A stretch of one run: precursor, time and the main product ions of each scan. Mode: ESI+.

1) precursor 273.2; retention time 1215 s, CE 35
186.1, 100
130.1, 78
86.0, 72
227.3, 71
132.2, 61
112.1, 58
228.2, 44
187.2, 31
113.2, 19
131.2, 17
87.1, 16
168.1, 15
133.2, 13
231.2, 5
169.1, 5
83.1, 5
255.2, 5
232.3, 4
214.2, 4

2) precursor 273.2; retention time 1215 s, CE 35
187.2, 100
228.2, 92
86.1, 69
130.1, 69
132.1, 62
186.1, 61
112.1, 59
131.2, 34
227.2, 32
87.2, 27
133.1, 27
113.1, 25
169.2, 14
168.1, 12
214.4, 8
215.1, 8
256.3, 7
83.2, 6
196.2, 6
172.4, 5

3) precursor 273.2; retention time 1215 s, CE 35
187.1, 100
229.3, 97
188.1, 84
86.2, 73
130.1, 67
132.1, 62
87.2, 60
228.3, 59
113.2, 59
131.1, 59
133.2, 54
112.2, 52
186.1, 36
134.2, 21
169.1, 21
170.2, 18
88.2, 17
114.1, 14
215.1, 10
216.1, 9
198.1, 7
227.4, 7

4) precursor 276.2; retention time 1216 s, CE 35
230.2, 100
188.2, 76
189.2, 69
132.1, 58
113.1, 46
133.2, 44
87.0, 43
131.1, 42
88.1, 40
134.1, 37
229.3, 37
186.9, 33
86.1, 29
114.2, 27
235.0, 19
112.2, 19
258.2, 13
170.2, 12
216.3, 12
115.1, 10
130.2, 9
135.2, 9

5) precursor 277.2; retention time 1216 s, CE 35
205.0, 100
189.2, 97
231.3, 92
259.1, 86
190.1, 51
133.1, 48
132.1, 42
171.1, 42
134.1, 38
87.1, 35
188.3, 33
114.2, 33
230.4, 32
113.1, 26
88.1, 22
86.2, 21
217.1, 21
131.1, 18
89.1, 18
135.2, 17
172.2, 16
130.3, 16

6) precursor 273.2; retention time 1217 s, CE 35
186.1, 100
86.1, 84
112.1, 72
130.1, 67
227.2, 62
132.1, 58
187.2, 55
228.3, 33
131.2, 21
168.2, 15
214.3, 13
113.1, 12
87.2, 11
133.1, 10
255.1, 9
169.2, 9
232.1, 8
172.1, 7
258.4, 6
196.3, 6
250.5, 4
254.3, 4

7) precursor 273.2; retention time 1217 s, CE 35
187.3, 100
228.4, 91
86.1, 82
186.1, 78
112.1, 67
130.0, 64
132.1, 60
131.1, 38
113.2, 35
87.1, 32
227.4, 31
133.1, 29
169.2, 24
168.1, 15
214.0, 7
196.1, 7
215.2, 7
158.0, 5
256.1, 4
233.0, 4

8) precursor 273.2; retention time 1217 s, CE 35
229.3, 100
188.2, 99
131.1, 62
132.1, 56
187.2, 54
133.1, 51
87.2, 50
113.1, 50
86.0, 49
130.1, 37
112.1, 35
228.4, 31
186.4, 30
134.2, 27
88.2, 21
114.2, 19
170.3, 13
257.2, 13
215.1, 11
216.2, 11
169.0, 9
197.1, 6

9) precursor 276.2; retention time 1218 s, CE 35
230.3, 100
189.3, 81
188.1, 77
87.2, 50
132.1, 45
134.1, 35
229.2, 34
235.0, 33
88.2, 32
133.1, 30
113.2, 29
131.2, 29
130.2, 28
187.3, 27
86.1, 27
258.2, 24
114.2, 17
170.1, 14
259.2, 12
267.2, 12
135.2, 11
186.0, 10

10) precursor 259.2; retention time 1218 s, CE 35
100.1, 100

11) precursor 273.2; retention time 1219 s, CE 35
186.1, 100
86.2, 74
130.1, 72
112.1, 60
227.3, 58
132.2, 56
187.2, 36
228.4, 33
168.1, 15
87.2, 15
131.1, 15
254.8, 15
133.1, 14
196.2, 10
231.0, 8
113.2, 8
214.2, 8
232.0, 7
169.3, 7
83.2, 7
215.1, 5
158.1, 4

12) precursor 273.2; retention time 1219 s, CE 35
187.2, 100
86.1, 94
228.3, 83
130.1, 74
186.1, 72
112.1, 65
132.1, 58
133.2, 43
113.1, 37
131.0, 37
87.2, 31
227.2, 23
196.2, 21
169.1, 18
215.1, 11
256.1, 10
168.0, 9
173.2, 7
211.1, 7
214.1, 6
83.1, 5
197.1, 4

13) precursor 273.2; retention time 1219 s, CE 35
229.2, 100
188.2, 82
187.1, 74
228.2, 53
132.1, 47
131.1, 46
87.2, 46
133.1, 41
86.2, 37
113.1, 37
112.1, 32
130.0, 31
257.1, 28
134.2, 15
114.0, 14
88.1, 12
186.1, 12
197.0, 11
169.1, 9
170.2, 9
215.3, 9
216.2, 7

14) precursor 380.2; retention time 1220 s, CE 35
338.2, 100
320.2, 13

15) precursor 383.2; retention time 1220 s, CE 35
339.2, 100
338.2, 47
321.3, 13
320.2, 7

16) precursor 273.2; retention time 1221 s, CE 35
130.1, 100
186.2, 100
132.1, 97
227.3, 89
86.1, 82
112.2, 75
228.3, 64
187.2, 58
255.1, 30
230.7, 25
87.1, 25
196.2, 25
113.1, 20
131.1, 17
133.3, 17
214.2, 16
169.1, 16
232.1, 15
254.3, 15
168.0, 14
185.5, 13
253.5, 11

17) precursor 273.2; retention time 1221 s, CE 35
228.3, 100
187.1, 97
130.1, 71
132.1, 71
186.1, 67
86.2, 67
112.0, 61
131.2, 42
133.2, 40
113.1, 32
196.1, 30
227.4, 30
87.1, 24
256.2, 17
232.8, 17
169.1, 16
264.8, 12
215.2, 10
168.3, 10
211.0, 7
83.1, 7
257.1, 7

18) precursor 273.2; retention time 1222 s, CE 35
229.3, 100
188.1, 98
257.1, 70
187.2, 68
132.2, 68
133.2, 60
112.1, 57
87.1, 55
131.1, 55
113.2, 53
86.2, 52
130.1, 39
228.3, 31
88.2, 24
114.1, 20
186.4, 20
234.1, 19
170.2, 17
134.1, 17
169.1, 14
216.1, 14
197.1, 13

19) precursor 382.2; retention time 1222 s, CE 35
338.2, 100
320.3, 16

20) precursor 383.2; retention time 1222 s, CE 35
339.2, 100
338.3, 70
321.2, 17
320.3, 12

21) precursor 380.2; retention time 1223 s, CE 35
338.2, 100
339.2, 78
320.3, 18
321.2, 14

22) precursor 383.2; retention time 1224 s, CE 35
339.2, 100
338.3, 43
321.2, 17
320.3, 7

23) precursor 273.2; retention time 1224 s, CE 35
186.1, 100
227.2, 74
130.1, 63
86.1, 59
112.2, 58
132.2, 46
255.1, 25
168.1, 21
232.1, 10
214.2, 9
196.2, 5
172.2, 5
157.9, 4
256.0, 4
228.1, 4

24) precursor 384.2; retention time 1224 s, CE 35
339.4, 100
340.3, 57
321.4, 16
338.4, 10
322.3, 9

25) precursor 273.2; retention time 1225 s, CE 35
228.2, 100
187.2, 88
196.1, 61
86.2, 59
130.1, 58
186.0, 53
112.2, 45
132.2, 44
131.0, 40
256.1, 28
87.2, 28
133.1, 27
113.1, 26
169.1, 25
233.2, 15
168.2, 13
211.2, 12
214.0, 10
215.2, 10
256.9, 10
197.1, 6
232.5, 6

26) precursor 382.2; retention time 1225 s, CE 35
338.2, 100
339.2, 89
340.3, 51
320.3, 17
321.3, 15
322.3, 9

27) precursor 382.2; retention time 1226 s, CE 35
338.2, 100
320.2, 17

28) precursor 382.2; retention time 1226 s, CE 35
339.3, 100
340.3, 80
321.3, 18
322.3, 14
338.3, 9

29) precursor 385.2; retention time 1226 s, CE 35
340.3, 100
341.3, 74
322.3, 18
339.2, 14
323.3, 12

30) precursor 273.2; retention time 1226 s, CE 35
186.2, 100
227.2, 83
130.0, 68
255.0, 66
86.0, 63
112.1, 60
132.2, 58
149.2, 14
168.4, 13
214.2, 12
232.0, 11
131.2, 10
256.0, 9
237.2, 7
228.3, 6
245.0, 6
231.0, 6
257.2, 6
249.8, 5
167.7, 5
102.0, 5
250.6, 4

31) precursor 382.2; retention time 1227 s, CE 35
338.2, 100
339.3, 80
320.2, 17
321.3, 15

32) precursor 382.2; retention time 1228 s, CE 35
339.2, 100
338.2, 50
321.3, 16
320.2, 9

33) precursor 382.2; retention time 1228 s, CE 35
340.2, 100
339.2, 99
321.3, 17
322.2, 17

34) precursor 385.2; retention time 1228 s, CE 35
340.3, 100
341.3, 58
322.3, 17
339.4, 16
323.3, 10

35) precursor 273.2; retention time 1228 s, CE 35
227.3, 100
186.2, 94
255.0, 71
112.1, 59
130.0, 57
86.2, 56
132.1, 45
231.8, 15
264.2, 15
149.1, 13
168.1, 13
196.2, 12
256.0, 11
131.2, 11
228.2, 7
214.0, 6
250.0, 6
103.1, 6
172.2, 6
273.1, 5
244.4, 5
237.0, 5

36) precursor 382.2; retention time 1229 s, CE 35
338.2, 100
339.3, 82
320.2, 18
321.3, 14

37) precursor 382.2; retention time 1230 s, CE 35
339.3, 100
338.3, 65
321.3, 17
320.3, 11

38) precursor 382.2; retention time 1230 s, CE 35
340.2, 100
339.3, 85
322.2, 19
321.3, 15
338.5, 11
320.7, 4

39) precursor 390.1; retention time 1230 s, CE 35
336.9, 100
284.1, 71
354.8, 60
319.1, 55
215.2, 19
229.1, 14
173.1, 11
246.9, 10
318.4, 8
149.1, 7
233.2, 7
354.0, 7
191.0, 6
189.0, 6
372.2, 6
353.3, 6
187.2, 6
371.3, 5
345.2, 4

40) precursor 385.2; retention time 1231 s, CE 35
341.2, 100
340.2, 67
323.2, 16
322.2, 13
339.2, 12

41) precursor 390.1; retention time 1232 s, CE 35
337.0, 100
284.1, 88
318.9, 81
354.8, 75
215.1, 28
338.0, 27
336.4, 22
354.1, 20
229.1, 19
285.2, 17
320.1, 16
173.1, 12
355.9, 11
246.9, 11
149.2, 10
233.1, 10
371.3, 7
372.4, 7
189.1, 6
187.2, 6
301.1, 5
191.2, 5

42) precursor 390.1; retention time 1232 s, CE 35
339.0, 100
356.8, 61
321.0, 56
286.1, 52
355.8, 37
285.1, 28
338.2, 26
149.1, 25
320.0, 17
337.4, 13
374.2, 12
231.1, 12
216.1, 11
217.2, 10
249.1, 8
284.3, 8
174.2, 8
279.1, 6
248.2, 6
215.2, 6
173.2, 5
150.2, 5

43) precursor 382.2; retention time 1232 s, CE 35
338.2, 100
320.2, 18

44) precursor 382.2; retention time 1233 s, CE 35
339.3, 100
338.4, 32
321.3, 17
320.4, 6

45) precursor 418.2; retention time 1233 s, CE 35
400.0, 100
408.9, 54
355.1, 28
374.5, 25
372.5, 24
381.7, 22
373.5, 20
370.5, 20
390.3, 18
313.9, 17
271.3, 16
403.1, 15
398.3, 15
383.4, 14
405.9, 13
397.7, 13
301.1, 12
302.3, 11
330.4, 11
356.8, 11
288.4, 10
195.0, 10

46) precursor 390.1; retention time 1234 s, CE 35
337.1, 100
354.8, 90
284.1, 86
319.1, 57
215.0, 26
336.4, 23
338.0, 19
229.0, 18
318.5, 17
285.2, 16
355.9, 15
247.0, 12
320.0, 12
173.2, 12
149.1, 10
233.2, 10
191.0, 7
353.8, 7
189.1, 6
372.2, 6
187.1, 5
197.1, 5

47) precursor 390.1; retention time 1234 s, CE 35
339.0, 100
356.7, 87
321.0, 69
286.1, 66
338.2, 44
285.2, 35
355.6, 27
320.3, 23
149.0, 23
216.0, 13
231.0, 11
217.1, 11
374.2, 10
319.4, 9
174.1, 8
249.0, 8
191.0, 8
150.1, 7
284.4, 7
173.1, 6
190.2, 6
234.2, 6

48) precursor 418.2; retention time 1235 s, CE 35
400.2, 100
374.3, 43
409.8, 37
355.1, 33
408.9, 29
371.9, 26
195.2, 23
345.7, 19
401.2, 19
382.0, 18
398.1, 18
271.2, 17
365.1, 14
373.1, 13
360.3, 13
302.1, 13
377.1, 12
312.1, 11
288.0, 10
240.2, 9
406.9, 9
261.1, 9

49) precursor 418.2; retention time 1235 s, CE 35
401.0, 100
410.3, 54
374.2, 54
411.0, 28
409.7, 26
251.2, 20
332.3, 19
396.0, 17
375.2, 17
354.9, 16
359.4, 16
381.3, 14
403.1, 14
355.9, 14
195.2, 13
372.7, 12
313.0, 12
405.1, 11
378.1, 11
297.3, 10
247.3, 10
304.3, 10

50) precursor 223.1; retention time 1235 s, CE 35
207.1, 100
209.1, 11

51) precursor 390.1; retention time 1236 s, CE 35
336.9, 100
284.0, 76
354.8, 70
319.0, 68
338.1, 21
215.1, 21
285.2, 16
229.0, 16
354.2, 15
320.1, 13
149.1, 11
173.2, 11
371.1, 10
246.9, 9
355.9, 9
233.1, 9
191.0, 7
372.2, 6
353.5, 6
189.1, 6
301.2, 5
187.2, 5

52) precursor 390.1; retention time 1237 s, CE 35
339.1, 100
356.8, 80
286.1, 72
321.1, 68
355.7, 48
149.1, 44
337.9, 43
374.2, 43
285.1, 39
320.1, 21
231.1, 16
216.1, 15
373.2, 14
279.0, 14
150.1, 12
249.0, 11
215.0, 11
217.2, 10
230.1, 10
174.2, 9
192.1, 8
233.2, 8

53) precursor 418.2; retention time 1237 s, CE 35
399.9, 100
409.5, 58
400.6, 41
372.1, 39
408.8, 34
376.9, 28
271.2, 23
355.5, 22
374.5, 20
284.8, 20
325.9, 19
387.1, 18
365.3, 18
382.2, 17
336.7, 17
361.0, 17
312.4, 16
404.8, 16
358.3, 15
373.0, 14
287.2, 13
353.1, 13

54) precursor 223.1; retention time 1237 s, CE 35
207.1, 100
209.1, 10

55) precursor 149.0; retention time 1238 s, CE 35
133.0, 100

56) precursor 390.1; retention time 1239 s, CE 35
336.9, 100
354.7, 87
284.1, 82
318.9, 72
338.1, 28
215.1, 23
371.1, 22
285.1, 19
372.2, 18
320.0, 16
229.0, 14
173.2, 12
149.1, 12
355.9, 11
247.0, 11
191.1, 9
353.4, 9
233.2, 8
373.1, 7
187.0, 5
248.1, 4
296.9, 4

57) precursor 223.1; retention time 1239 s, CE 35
207.0, 100
209.2, 11

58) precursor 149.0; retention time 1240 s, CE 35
133.1, 100

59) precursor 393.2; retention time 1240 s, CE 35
375.2, 100
374.5, 46
384.0, 25
149.3, 15
340.1, 14
150.2, 12
287.2, 10
321.8, 9
339.3, 9
351.8, 8
357.9, 7
376.4, 7
384.8, 6
127.2, 6
357.2, 6
370.0, 5
310.5, 5
248.7, 5
347.3, 4

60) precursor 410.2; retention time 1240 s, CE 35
392.9, 100
392.3, 96
375.1, 81
400.9, 16
356.7, 14
249.2, 14
374.3, 13
368.6, 11
401.6, 9
351.1, 6
202.2, 5
364.0, 4
391.6, 4

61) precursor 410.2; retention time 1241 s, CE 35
392.7, 100
374.9, 37
391.5, 11
249.1, 6
357.0, 5

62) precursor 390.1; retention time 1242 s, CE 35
337.1, 100
318.8, 89
284.2, 88
354.8, 86
372.0, 26
215.2, 24
336.3, 17
173.2, 13
380.9, 13
285.2, 13
353.8, 12
149.1, 9
233.1, 9
229.1, 9
246.8, 8
373.0, 7
349.1, 7
187.1, 7
197.2, 6
248.9, 6
321.4, 6
327.0, 6

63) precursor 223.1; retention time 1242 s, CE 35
207.1, 100
209.1, 11

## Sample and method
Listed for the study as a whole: Physcomitrium patens, blank sample
Instrument: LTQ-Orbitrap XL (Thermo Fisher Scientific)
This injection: tissue: gametophore; organism: Physcomitrium patens; treatment: 14C treatment
Data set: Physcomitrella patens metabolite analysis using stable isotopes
